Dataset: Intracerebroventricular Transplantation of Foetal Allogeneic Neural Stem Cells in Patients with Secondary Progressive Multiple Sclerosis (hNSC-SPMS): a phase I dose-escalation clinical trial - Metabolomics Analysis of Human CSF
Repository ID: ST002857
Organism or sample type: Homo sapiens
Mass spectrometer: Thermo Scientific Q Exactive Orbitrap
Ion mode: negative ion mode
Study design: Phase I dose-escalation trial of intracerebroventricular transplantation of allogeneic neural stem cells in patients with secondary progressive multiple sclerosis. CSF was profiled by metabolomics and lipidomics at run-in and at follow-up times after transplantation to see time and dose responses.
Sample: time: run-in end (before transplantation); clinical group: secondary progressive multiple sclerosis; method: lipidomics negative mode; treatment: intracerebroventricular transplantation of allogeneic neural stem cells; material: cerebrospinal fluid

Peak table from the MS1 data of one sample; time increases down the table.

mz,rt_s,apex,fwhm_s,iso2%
251.151,28,1.7e4,39,-
583.257,29,2.9e4,8,-
178.978,29,1.4e4,7,-
256.120,29,1.3e4,37,-
219.089,29,1.1e4,35,-
276.136,29,1.2e4,37,-
290.152,29,1.1e4,10,-
627.018,29,1.0e4,3,-
299.007,30,7.7e4,25,-
176.980,30,3.0e4,8,-
249.136,30,2.6e4,50,-
252.135,30,2.0e4,41,-
258.136,30,1.4e4,37,-
196.109,30,3.0e4,44,-
305.162,30,1.4e4,2,-
170.093,30,1.3e4,52,-
150.988,31,6.1e4,7,-
260.141,31,2.7e4,55,-
317.977,31,2.6e4,18,-
437.055,31,2.0e4,8,-
300.147,31,9.8e3,3,-
138.019,31,9.7e3,3,-
316.979,31,1.9e4,28,-
285.026,31,2.7e4,25,-
152.967,31,2.2e4,8,-
614.986,31,1.1e4,5,-
351.016,31,1.1e4,15,-
317.037,31,1.1e4,3,-
247.044,31,9.6e3,3,-
225.062,32,6.6e4,11,-
286.934,32,8.7e3,3,-
296.162,32,1.3e4,37,-
299.151,32,1.0e4,5,-
224.032,33,6.6e4,7,-
284.030,33,3.1e4,19,-
247.031,33,1.9e4,5,-
310.932,33,1.1e4,4,-
326.926,33,1.1e4,2,-
209.067,33,3.5e4,11,-
305.031,33,3.4e4,6,-
242.038,33,2.6e4,9,-
178.087,33,1.1e4,5,-
267.124,33,1.1e4,5,-
213.124,34,2.3e4,40,-
243.036,34,1.9e4,8,-
207.088,34,1.2e4,32,-
168.040,34,1.0e4,4,-
209.104,34,9.3e3,3,-
143.107,34,3.0e4,98,-
207.125,34,1.7e4,41,-
269.013,34,1.5e4,16,-
184.108,34,1.5e4,39,-
235.109,34,1.4e4,36,-
230.130,34,9.8e3,9,-
251.140,35,2.0e4,41,-
143.990,35,1.7e4,28,-
186.067,35,9.8e3,6,-
293.176,35,9.8e3,5,-
478.975,35,9.7e3,2,-
181.035,35,3.3e4,6,-
187.087,35,1.7e4,38,-
176.092,35,1.6e4,43,-
226.029,35,1.1e4,4,-
303.183,35,9.3e3,4,-
232.120,35,1.2e4,29,-
179.118,35,1.0e4,8,-
187.062,35,1.0e4,5,-
259.083,35,8.5e3,8,-
182.101,36,8.6e3,3,-
304.167,37,1.0e4,26,-
367.159,37,2.9e4,6,-
212.104,37,2.9e4,56,-
150.074,37,1.0e4,13,-
133.076,37,9.5e3,4,-
226.156,37,8.6e3,6,-
203.904,37,8.5e3,2,-
218.130,37,1.7e4,39,-
400.999,38,9.5e3,8,-
327.193,38,9.0e3,6,-
272.141,38,8.6e3,5,-
138.066,38,1.4e4,52,-
204.940,38,9.6e3,16,-
374.045,39,8.7e3,3,-
324.193,39,8.4e3,10,-
270.216,39,1.1e4,17,-
470.996,39,1.0e4,4,-
226.029,39,9.7e3,3,-
242.105,39,9.2e3,11,-
266.151,40,2.2e4,51,-
166.061,40,1.5e4,38,-
244.109,40,1.1e4,26,-
218.105,40,1.0e4,7,-
308.198,40,9.7e3,13,-
202.939,40,8.6e3,6,-
338.999,40,8.5e3,6,-
321.120,40,7.9e3,3,-
200.903,40,7.8e3,4,-
164.895,40,3.5e4,50,-
161.893,40,3.4e4,48,-
233.141,40,1.1e4,36,-
229.119,40,9.8e3,4,-
257.141,40,9.1e3,6,-
163.050,40,8.5e3,9,-
222.088,40,8.2e3,3,-
299.152,40,7.9e3,8,-
135.044,40,7.7e3,4,-
203.947,40,7.6e3,3,-
187.108,41,9.6e3,13,-
208.098,41,9.5e3,3,-
281.187,41,9.4e3,6,-
156.077,41,8.1e3,7,-
187.062,42,1.1e4,13,-
201.124,42,9.7e3,31,-
294.146,42,9.7e3,4,-
307.178,42,8.7e3,6,-
129.055,42,8.7e3,6,-
160.097,42,1.1e4,36,-
191.101,42,1.0e4,15,-
170.072,42,9.7e3,23,-
265.131,42,9.6e3,10,-
285.136,42,8.1e3,8,-
148.087,42,7.0e3,3,-
127.087,42,4.2e4,57,-
174.067,42,3.3e4,54,-
250.120,42,2.8e4,63,-
144.066,42,2.1e4,56,-
175.062,42,1.7e4,32,-
145.051,42,1.7e4,37,-
293.162,42,1.2e4,27,-
262.120,42,1.2e4,36,-
186.078,42,1.1e4,18,-
270.136,42,1.1e4,30,-
161.082,42,1.1e4,34,-
164.090,42,9.3e3,2,-
244.155,42,9.0e3,8,-
204.124,42,8.3e3,4,-
524.136,42,8.2e3,11,-
303.147,42,7.2e3,2,-
166.098,43,4.1e4,69,-
282.146,43,1.3e4,26,-
185.129,43,1.2e4,43,-
279.147,43,1.1e4,32,-
138.074,43,1.1e4,30,-
210.088,43,8.9e3,7,-
367.029,43,7.2e3,3,-
319.178,43,1.0e4,17,-
209.067,43,9.6e3,5,-
152.967,44,7.5e3,2,-
221.104,44,1.9e4,35,-
227.041,44,7.7e3,6,-
447.064,45,1.4e4,38,-
154.098,45,2.7e4,61,-
272.152,45,1.1e4,5,-
128.034,45,6.9e3,2,-
374.046,45,8.2e3,3,-
192.958,45,7.9e3,3,-
182.101,46,9.3e3,11,-
218.105,46,9.1e3,21,-
274.132,46,7.8e3,3,-
155.061,46,7.2e3,3,-
160.051,46,1.5e4,50,-
276.147,46,8.9e3,4,-
133.076,46,8.9e3,8,-
226.156,46,8.3e3,6,-
327.193,46,7.6e3,7,-
291.183,46,6.8e3,3,-
180.113,47,2.2e4,54,-
191.128,47,1.0e4,21,-
175.051,47,8.7e3,5,-
256.130,47,7.7e3,5,-
135.044,47,8.6e3,4,-
317.162,47,8.1e3,4,-
136.039,47,7.6e3,5,-
286.132,47,7.2e3,3,-
159.893,48,5.5e4,45,-
195.077,48,1.5e4,39,-
200.173,48,7.8e3,3,-
198.059,48,5.6e4,8,-
255.125,48,1.0e4,16,-
253.120,48,9.4e3,18,-
252.172,48,8.7e3,2,-
246.136,48,8.6e3,9,-
149.071,48,8.8e4,63,-
156.894,48,5.1e4,48,-
156.056,48,1.7e4,44,-
134.071,48,1.2e4,45,-
237.044,48,9.3e3,3,-
207.077,48,8.7e3,4,-
172.051,48,8.2e3,5,-
186.067,49,1.2e4,25,-
183.102,49,8.1e3,9,-
290.162,49,7.4e3,4,-
208.950,49,7.2e3,8,-
164.082,49,1.0e5,66,-
136.051,49,2.1e4,42,-
237.871,49,1.3e4,25,-
194.129,49,1.0e4,29,-
151.070,49,9.5e3,10,-
194.082,49,9.3e3,10,-
137.071,50,1.1e5,46,-
